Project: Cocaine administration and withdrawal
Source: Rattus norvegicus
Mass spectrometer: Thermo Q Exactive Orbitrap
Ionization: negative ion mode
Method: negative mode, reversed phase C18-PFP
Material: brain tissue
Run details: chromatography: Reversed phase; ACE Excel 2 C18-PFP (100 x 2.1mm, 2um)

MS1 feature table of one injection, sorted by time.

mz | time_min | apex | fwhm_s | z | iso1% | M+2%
490.9 | 4.96 | 7.8e3 | 3 | - | - | -
319.2 | 4.96 | 2.0e4 | 2 | - | - | -
301.1 | 4.96 | 1.3e4 | 2 | - | - | -
207.0 | 4.96 | 1.2e4 | 3 | - | - | -
356.3 | 4.96 | 5.5e3 | 4 | - | - | -
449.2 | 4.97 | 3.0e4 | 2 | 1 | 35 | 21
339.3 | 4.97 | 2.3e4 | 2 | - | - | -
309.2 | 4.97 | 1.3e4 | 7 | 1 | 31 | -
399.2 | 4.97 | 9.9e3 | 3 | - | - | -
389.3 | 4.97 | 9.6e3 | 2 | - | - | -
457.4 | 4.97 | 9.1e3 | 2 | - | - | -
454.4 | 4.97 | 7.4e3 | 4 | - | - | -
604.4 | 4.97 | 5.1e3 | 7 | - | - | -
400.4 | 4.98 | 1.6e4 | 3 | - | - | -
413.1 | 4.98 | 1.1e4 | 3 | - | - | -
344.2 | 4.98 | 7.3e3 | 4 | - | - | -
440.8 | 4.98 | 6.0e3 | 3 | - | - | -
374.3 | 4.98 | 5.9e3 | 4 | - | - | -
381.5 | 4.98 | 5.4e3 | 4 | - | - | -
969.4 | 4.98 | 4.9e3 | 11 | - | - | -
519.2 | 4.99 | 2.2e4 | 3 | 1 | 39 | -
536.4 | 4.99 | 2.1e4 | 2 | 1 | 22 | -
475.3 | 4.99 | 1.5e4 | 2 | 1 | 30 | -
277.2 | 4.99 | 1.3e4 | 3 | - | - | -
356.6 | 4.99 | 1.2e4 | 17 | - | - | -
583.4 | 4.99 | 8.6e3 | 3 | 1 | 36 | -
371.3 | 4.99 | 8.4e3 | 4 | - | - | -
334.3 | 4.99 | 7.8e3 | 3 | - | - | -
996.8 | 4.99 | 7.1e3 | 2 | 1 | 97 | -
863.4 | 4.99 | 6.9e3 | 3 | - | - | -
521.3 | 4.99 | 6.7e3 | 6 | - | - | -
579.6 | 4.99 | 6.7e3 | 3 | - | - | -
917.7 | 4.99 | 6.0e3 | 3 | - | - | -
886.5 | 4.99 | 5.7e3 | 2 | - | - | -
264.3 | 4.99 | 5.2e3 | 5 | - | - | -
884.1 | 4.99 | 5.1e3 | 5 | - | - | -
195.2 | 4.99 | 2.9e4 | 2 | 1 | 17 | -
248.1 | 4.99 | 2.4e4 | 3 | - | - | -
325.3 | 4.99 | 1.9e4 | 2 | 1 | 33 | -
625.3 | 4.99 | 9.3e3 | 3 | - | - | -
